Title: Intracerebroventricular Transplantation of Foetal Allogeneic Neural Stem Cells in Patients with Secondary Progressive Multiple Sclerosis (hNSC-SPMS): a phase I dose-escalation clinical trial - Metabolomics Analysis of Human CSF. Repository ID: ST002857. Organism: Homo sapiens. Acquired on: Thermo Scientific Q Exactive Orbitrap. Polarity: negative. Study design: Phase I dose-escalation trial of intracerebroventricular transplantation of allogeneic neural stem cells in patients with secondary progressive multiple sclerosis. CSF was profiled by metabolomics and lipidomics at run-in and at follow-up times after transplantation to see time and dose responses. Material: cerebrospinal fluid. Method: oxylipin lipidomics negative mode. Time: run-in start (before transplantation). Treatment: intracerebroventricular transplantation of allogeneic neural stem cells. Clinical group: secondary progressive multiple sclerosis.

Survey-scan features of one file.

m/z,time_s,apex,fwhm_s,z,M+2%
131.0353,18,1.9e5,16,-,-
150.0009,18,1.8e5,3,-,-
117.0180,18,1.8e5,8,-,-
173.1175,18,1.8e5,8,-,-
255.1966,18,1.8e5,12,-,-
185.1176,18,1.7e5,15,-,-
299.0267,18,1.7e5,7,-,-
299.0439,18,1.7e5,8,-,-
789.1455,18,1.7e5,5,1,45
645.1308,18,1.6e5,4,1,69
283.2644,18,1.6e5,5,-,-
151.0054,18,1.6e5,9,-,-
271.2281,18,1.5e5,13,-,-
585.9813,18,1.4e5,3,1,71
316.0748,18,1.4e5,5,-,-
611.1332,18,1.4e5,2,1,-
233.1545,18,1.3e5,2,-,-
241.0629,18,1.3e5,5,-,-
185.0815,18,1.2e5,14,-,-
201.1127,18,1.2e5,12,-,-
187.1333,18,1.1e5,8,-,-
465.1103,18,1.1e5,5,1,-
283.1917,18,1.1e5,1,-,-
571.1116,18,1.1e5,5,1,77
215.1285,18,1.1e5,12,-,-
191.1071,18,1.1e5,2,-,-
145.0860,18,1.0e5,5,-,-
213.1129,18,9.9e4,11,-,-
199.0971,18,9.7e4,14,-,-
719.1500,18,9.7e4,1,-,-
168.1021,18,9.7e4,11,-,-
595.1007,18,9.5e4,3,1,-
201.1491,18,9.1e4,5,-,-
134.0461,18,9.0e4,12,-,-
229.1442,18,9.0e4,11,-,-
150.0118,18,8.6e4,5,-,-
736.0175,18,8.5e4,4,-,-
551.1479,18,8.5e4,4,-,-
734.0191,18,8.4e4,6,-,-
227.1286,18,8.3e4,10,-,-
683.1730,18,8.2e4,5,1,-
721.1483,18,7.9e4,1,-,-
449.0437,18,7.9e4,4,-,-
158.0813,18,7.9e4,15,-,-
215.1648,18,7.8e4,9,-,-
242.0556,18,7.5e4,6,-,-
447.0641,18,7.4e4,5,-,-
257.1758,18,7.3e4,14,-,-
159.1017,18,7.3e4,16,-,-
225.0073,18,7.3e4,8,-,-
226.0238,18,6.9e4,12,-,-
660.0004,18,6.3e4,6,-,-
172.0971,18,5.9e4,8,-,-
661.9976,18,5.8e4,5,-,-
283.2281,18,5.5e4,13,-,-
141.0910,18,5.5e4,7,-,-
127.0753,18,5.2e4,13,-,-
431.1234,18,4.9e4,8,-,-
169.0861,18,4.6e4,14,-,-
419.0511,18,4.6e4,6,-,-
250.1448,18,4.6e4,2,-,-
229.1806,18,4.5e4,4,-,-
641.1059,18,4.5e4,2,-,-
317.0716,18,4.4e4,6,-,-
359.0841,18,4.3e4,9,-,-
493.0697,18,4.2e4,4,-,-
196.1336,18,4.0e4,4,-,-
227.2014,18,4.0e4,8,-,-
155.0705,18,4.0e4,7,-,-
744.0490,18,3.9e4,4,-,-
257.2124,18,3.9e4,3,-,-
113.0595,18,3.4e4,14,-,-
372.0656,18,3.4e4,7,-,-
754.0760,18,3.2e4,4,-,-
183.8971,18,2.9e4,11,-,-
223.3756,18,4.7e4,2,-,-
102.9322,18,2.8e4,4,-,-
110.0598,18,2.7e4,14,-,-
250.1197,18,3.1e4,10,-,-
121.0588,18,2.7e4,13,-,-
256.1302,19,3.9e4,9,-,-
661.0007,19,3.4e4,2,-,-
208.9530,19,2.5e4,11,-,-
241.1444,19,5.7e4,14,-,-
182.1180,19,4.7e4,12,-,-
186.1129,19,4.1e4,7,-,-
639.1278,20,2.9e4,4,-,-
139.9069,20,3.0e4,3,-,-
122.8929,20,2.3e4,3,-,-
197.9018,20,3.0e4,13,-,-
194.9236,20,2.6e4,4,-,-
243.1601,21,5.0e4,14,-,-
313.2386,21,4.4e4,11,-,-
165.0185,21,3.2e4,11,-,-
117.0446,21,3.1e4,12,-,-
204.9656,21,2.9e4,13,-,-
274.1314,21,2.7e4,2,-,-
244.1203,21,3.3e4,30,-,-
299.2590,21,3.2e4,3,-,-
245.9831,21,3.2e4,3,-,-
152.9035,22,2.4e4,6,-,-
165.0773,22,4.4e4,22,-,-
231.0884,22,3.7e4,12,-,-
112.0504,22,3.1e4,26,-,-
121.0507,23,1.8e5,17,-,-
162.0664,23,1.7e5,18,-,-
171.0667,23,1.5e5,16,-,-
107.0238,23,1.4e5,21,-,-
152.0456,23,1.2e5,11,-,-
150.0299,23,7.5e4,8,-,-
172.0619,23,5.9e4,16,-,-
149.0347,23,5.6e4,12,-,-
120.0191,23,5.2e4,13,-,-
172.0508,23,4.7e4,11,-,-
129.0294,23,3.8e4,16,-,-
149.0540,23,3.5e4,9,-,-
186.0667,23,3.2e4,9,-,-
242.1045,23,3.2e4,10,-,-
181.0723,23,3.0e4,8,-,-
136.0505,23,3.0e5,12,-,-
175.0618,23,1.7e5,10,-,-
157.0511,23,1.5e5,10,-,-
133.0509,23,1.3e5,12,-,-
119.0239,23,1.2e5,11,-,-
177.0774,23,1.0e5,19,-,-
111.0187,23,1.0e5,14,-,-
113.0344,23,8.6e4,18,-,-
193.0725,23,7.4e4,9,-,-
123.0188,23,7.2e4,11,-,-
126.0297,23,6.5e4,11,-,-
134.8935,23,6.3e4,11,-,-
116.0341,23,5.9e4,14,-,-
214.0731,23,5.6e4,10,-,-
142.0400,23,5.4e4,10,-,-
137.0457,23,4.7e4,9,-,-
213.0774,23,4.7e4,15,-,-
135.0189,23,4.4e4,10,-,-
183.0664,23,4.1e4,15,-,-
181.0611,23,3.7e4,16,-,-
195.0882,23,3.2e4,11,-,-
129.0447,23,3.2e4,12,-,-
167.0565,23,3.1e4,7,-,-
200.0573,23,2.9e4,6,-,-
170.0563,23,2.8e4,7,-,-
162.0777,23,2.7e4,6,-,-
255.0999,23,2.5e4,4,-,-
185.0463,23,2.5e4,6,-,-
147.0667,23,1.2e5,16,-,-
187.0618,23,1.1e5,9,-,-
161.0459,23,8.6e4,10,-,-
201.0775,23,8.2e4,12,-,-
141.0295,23,7.3e4,9,-,-
176.0458,23,6.5e4,8,-,-
207.0883,23,5.2e4,18,-,-
228.0888,23,5.0e4,10,-,-
217.0727,23,4.7e4,10,-,-
104.0421,23,4.6e4,14,-,-
208.0724,23,3.6e4,11,-,-
184.0619,23,3.6e4,10,-,-
195.8103,23,3.4e4,8,-,-
244.0840,23,3.3e4,6,-,-
227.0932,23,3.2e4,16,-,-
140.0342,23,3.2e4,12,-,-
125.0960,23,3.1e4,6,-,-
260.1154,23,3.1e4,10,-,-
258.0999,23,2.9e4,5,-,-
209.0674,23,2.6e4,6,-,-
126.0185,23,2.4e4,5,-,-
160.0507,24,1.3e5,10,-,-
205.0726,24,6.9e4,9,-,-
197.8074,24,4.5e4,12,-,-
182.0564,24,4.1e4,9,-,-
169.0504,24,3.6e4,14,-,-
237.0991,24,3.5e4,12,-,-
147.0302,24,2.9e4,6,-,-
134.0349,24,3.3e5,12,-,-
118.0398,24,1.3e5,12,-,-
202.0729,24,7.7e4,9,-,-
138.0298,24,6.5e4,9,-,-
190.0616,24,5.4e4,14,-,-
188.0571,24,3.7e4,9,-,-
153.0296,24,3.4e4,9,-,-
108.0554,24,3.4e4,10,-,-
196.0722,24,3.3e4,10,-,-
212.0935,24,3.1e4,10,-,-
196.0620,24,3.0e4,9,-,-
123.9453,24,2.9e4,10,-,-
135.0291,24,2.9e4,8,-,-
243.0999,24,2.4e4,4,-,-
163.0617,24,2.4e5,11,-,-
110.0347,24,1.5e5,22,-,-
137.0345,24,1.4e5,11,-,-
189.0775,24,1.3e5,12,-,-
140.0455,24,1.2e5,11,-,-
178.0615,24,9.6e4,11,-,-
186.0778,24,6.9e4,12,-,-
158.0351,24,4.5e4,10,-,-
198.0778,24,4.4e4,16,-,-
230.1044,24,4.2e4,17,-,-
168.0404,24,4.1e4,12,-,-
